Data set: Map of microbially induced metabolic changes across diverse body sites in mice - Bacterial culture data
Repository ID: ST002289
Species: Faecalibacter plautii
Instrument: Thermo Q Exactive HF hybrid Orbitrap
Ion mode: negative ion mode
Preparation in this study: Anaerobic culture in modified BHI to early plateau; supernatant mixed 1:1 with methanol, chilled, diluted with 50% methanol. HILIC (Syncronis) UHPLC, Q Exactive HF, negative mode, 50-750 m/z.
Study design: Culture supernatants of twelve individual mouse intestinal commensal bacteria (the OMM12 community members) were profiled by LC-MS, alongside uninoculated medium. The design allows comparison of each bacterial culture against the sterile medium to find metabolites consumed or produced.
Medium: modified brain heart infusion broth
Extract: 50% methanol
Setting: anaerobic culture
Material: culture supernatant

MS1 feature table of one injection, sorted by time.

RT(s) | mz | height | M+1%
172 | 89.008 | 4.9e4 | -
172 | 161.045 | 4.3e4 | -
172 | 89.040 | 3.9e4 | -
172 | 116.035 | 3.8e4 | -
172 | 198.022 | 3.5e4 | 10
172 | 221.949 | 2.0e4 | -
172 | 89.041 | 1.3e4 | -
172 | 115.897 | 1.2e4 | -
173 | 89.009 | 3.0e4 | -
173 | 247.808 | 1.1e4 | -
174 | 176.038 | 9.0e4 | 6
174 | 216.087 | 2.7e4 | 13
174 | 155.873 | 2.6e4 | -
174 | 244.027 | 2.0e4 | -
174 | 313.048 | 2.0e4 | -
174 | 184.043 | 1.4e4 | -
174 | 226.801 | 1.1e4 | -
174 | 234.037 | 1.1e4 | -
175 | 83.025 | 7.9e4 | -
175 | 119.034 | 1.5e4 | -
175 | 155.939 | 1.2e4 | -
175 | 89.017 | 1.1e4 | -
176 | 89.040 | 3.7e4 | -
177 | 89.008 | 7.2e4 | -
177 | 89.040 | 6.6e4 | -
179 | 83.025 | 7.2e4 | -
179 | 116.035 | 4.3e4 | -
180 | 89.040 | 8.9e4 | -
180 | 89.009 | 4.6e4 | -
180 | 188.092 | 4.1e4 | -
181 | 188.056 | 6.7e4 | -
181 | 89.018 | 1.2e4 | -
181 | 89.008 | 9.4e4 | 4
181 | 89.017 | 1.8e4 | -
181 | 89.019 | 1.4e4 | -
182 | 105.989 | 9.1e4 | -
182 | 83.025 | 8.8e4 | -
182 | 155.951 | 1.9e4 | -
182 | 89.029 | 1.7e4 | -
182 | 100.914 | 1.6e4 | -
183 | 89.009 | 9.7e4 | 4
183 | 89.040 | 8.9e4 | -
183 | 244.075 | 2.6e4 | -
183 | 186.954 | 1.5e4 | -
183 | 89.031 | 1.4e4 | -
184 | 89.040 | 9.3e4 | -
184 | 182.045 | 1.7e4 | -
185 | 89.031 | 1.6e4 | -
186 | 89.008 | 9.1e4 | -
187 | 100.952 | 1.3e4 | -
187 | 89.019 | 1.5e4 | -
188 | 89.009 | 8.4e4 | -
190 | 89.017 | 1.7e4 | -
190 | 90.028 | 1.5e4 | -
191 | 89.009 | 4.5e4 | -
191 | 89.018 | 2.4e4 | -
191 | 89.019 | 2.3e4 | -
191 | 186.954 | 2.0e4 | -
192 | 117.055 | 5.6e4 | 5
192 | 89.031 | 4.0e4 | -
192 | 89.030 | 3.2e4 | -
192 | 339.116 | 3.2e4 | 15
192 | 138.019 | 3.1e4 | -
192 | 160.061 | 2.0e4 | -
192 | 147.029 | 1.4e4 | -
192 | 240.977 | 1.2e4 | -
192 | 128.035 | 1.1e5 | -
192 | 183.113 | 1.4e4 | -
193 | 312.119 | 5.2e4 | 16
193 | 334.101 | 3.2e4 | -
193 | 88.800 | 1.4e4 | -
193 | 89.249 | 1.3e4 | -
194 | 124.001 | 5.6e4 | -
194 | 169.025 | 5.0e4 | -
194 | 196.022 | 4.0e4 | -
194 | 166.053 | 2.9e4 | -
194 | 190.017 | 2.2e4 | -
194 | 191.007 | 2.1e4 | -
194 | 190.949 | 1.9e4 | -
194 | 372.092 | 1.8e4 | -
194 | 234.975 | 1.6e4 | -
194 | 269.024 | 1.4e4 | -
194 | 144.990 | 1.1e4 | -
194 | 80.011 | 1.1e4 | -
194 | 192.944 | 1.1e4 | -
194 | 217.011 | 7.7e4 | 7
194 | 87.008 | 7.1e4 | -
194 | 84.990 | 4.1e4 | -
194 | 111.019 | 4.1e4 | -
194 | 172.985 | 3.1e4 | -
194 | 136.051 | 2.1e4 | -
194 | 152.961 | 2.0e4 | -
194 | 244.849 | 1.5e4 | -
194 | 137.024 | 1.2e4 | -
194 | 152.032 | 1.1e4 | -
195 | 214.107 | 6.4e4 | -
195 | 110.035 | 5.1e4 | -
195 | 295.090 | 2.6e4 | -
195 | 280.079 | 1.9e4 | -
195 | 191.019 | 1.6e4 | -
